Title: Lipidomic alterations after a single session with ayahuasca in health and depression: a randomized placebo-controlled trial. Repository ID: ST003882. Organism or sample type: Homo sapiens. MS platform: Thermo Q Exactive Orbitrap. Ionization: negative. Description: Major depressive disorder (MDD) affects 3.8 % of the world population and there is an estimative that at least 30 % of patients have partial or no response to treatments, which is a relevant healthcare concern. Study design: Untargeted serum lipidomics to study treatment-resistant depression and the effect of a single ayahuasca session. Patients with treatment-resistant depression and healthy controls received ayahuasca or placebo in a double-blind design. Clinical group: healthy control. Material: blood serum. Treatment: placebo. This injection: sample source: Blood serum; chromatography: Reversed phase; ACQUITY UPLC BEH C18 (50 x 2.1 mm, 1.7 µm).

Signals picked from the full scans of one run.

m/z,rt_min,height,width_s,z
673.349,10.53,7.7e5,30,-
232.925,10.55,5.7e6,43,-
233.924,10.55,1.0e6,41,-
187.010,10.55,5.8e5,126,-
535.386,10.55,5.8e5,12,-
521.237,10.55,5.2e5,25,-
442.266,10.56,4.8e6,45,-
593.277,10.56,1.6e6,23,1
390.313,10.56,1.5e6,66,-
381.374,10.56,6.6e5,13,-
520.242,10.58,4.9e5,26,-
443.260,10.59,6.7e6,45,1
591.280,10.59,4.0e6,26,-
686.569,10.59,2.0e6,6,-
659.550,10.59,1.9e6,3,-
669.296,10.59,1.4e6,13,1
683.595,10.59,1.2e6,4,1
670.575,10.59,9.4e5,4,-
520.282,10.59,8.8e5,43,-
667.600,10.59,8.7e5,24,-
639.265,10.59,5.8e5,8,-
141.022,10.59,5.1e5,66,-
543.285,10.60,1.2e6,50,-
406.289,10.60,8.0e5,46,-
366.994,10.60,7.6e5,40,-
174.955,10.60,5.1e5,46,-
674.350,10.60,5.0e5,26,-
336.910,10.61,7.2e5,45,-
451.452,10.62,6.1e5,13,-
336.964,10.62,5.9e5,23,-
202.988,10.64,4.4e6,54,-
687.310,10.65,6.6e5,36,-
220.996,10.66,1.8e6,181,-
741.336,10.66,1.5e6,20,-
396.931,10.66,1.2e6,48,-
352.949,10.66,5.4e5,39,-
605.480,10.67,2.3e6,5,1
217.014,10.67,5.0e5,11,-
750.305,10.67,4.9e5,21,-
687.364,10.68,9.8e6,25,1
374.992,10.68,4.3e6,86,-
663.320,10.68,4.0e6,21,1
690.338,10.68,3.6e6,23,1
627.342,10.68,3.2e6,23,1
236.992,10.68,2.4e6,63,-
747.331,10.68,1.5e6,22,1
723.286,10.68,9.3e5,14,-
463.013,10.69,1.7e6,108,-
219.007,10.69,1.1e6,76,-
742.338,10.69,1.1e6,13,-
414.887,10.69,9.6e5,38,-
762.508,10.69,8.8e5,8,1
725.285,10.69,5.5e5,18,-
381.009,10.71,5.3e6,113,1
142.020,10.71,2.9e6,113,-
250.982,10.71,6.1e5,44,-
474.854,10.71,5.1e5,36,-
274.972,10.72,1.3e6,53,-
633.619,10.72,1.2e6,11,1
387.026,10.72,1.2e6,103,-
239.060,10.72,6.6e5,93,-
611.366,10.72,5.7e5,15,1
173.957,10.73,8.2e5,39,-
538.999,10.73,8.0e5,102,-
643.555,10.73,6.7e5,15,-
465.468,10.73,6.4e5,12,1
565.378,10.74,2.4e6,31,1
686.569,10.74,1.5e6,4,-
659.550,10.74,1.4e6,3,1
395.390,10.74,8.3e5,10,1
651.521,10.74,7.0e5,4,1
838.328,10.74,5.6e5,18,1
228.040,10.75,5.9e5,133,-
873.303,10.75,5.8e5,14,1
276.943,10.75,5.0e5,26,-
215.005,10.77,2.4e6,66,-
677.537,10.77,1.1e6,4,1
434.932,10.77,9.2e5,43,-
837.327,10.77,6.5e5,21,-
216.994,10.77,5.1e5,51,-
223.020,10.78,3.5e6,101,-
358.946,10.78,5.3e5,42,-
217.013,10.78,5.2e5,11,-
476.984,10.78,5.0e5,52,-
305.023,10.79,2.7e6,104,-
400.999,10.79,7.8e5,54,-
516.935,10.79,5.5e5,49,-
216.992,10.81,5.8e5,105,-
738.509,10.82,5.2e5,6,-
299.081,10.84,1.9e6,120,-
409.405,10.86,5.7e5,18,-
679.552,10.87,1.1e6,5,1
653.537,10.87,7.3e5,4,-
141.023,10.88,5.1e5,40,-
456.996,10.90,2.0e6,90,1
493.499,10.90,6.4e5,11,1
675.666,10.91,1.3e6,10,1
375.996,10.92,5.4e5,56,-
379.253,10.93,7.1e5,64,-
507.514,10.94,7.8e5,11,1
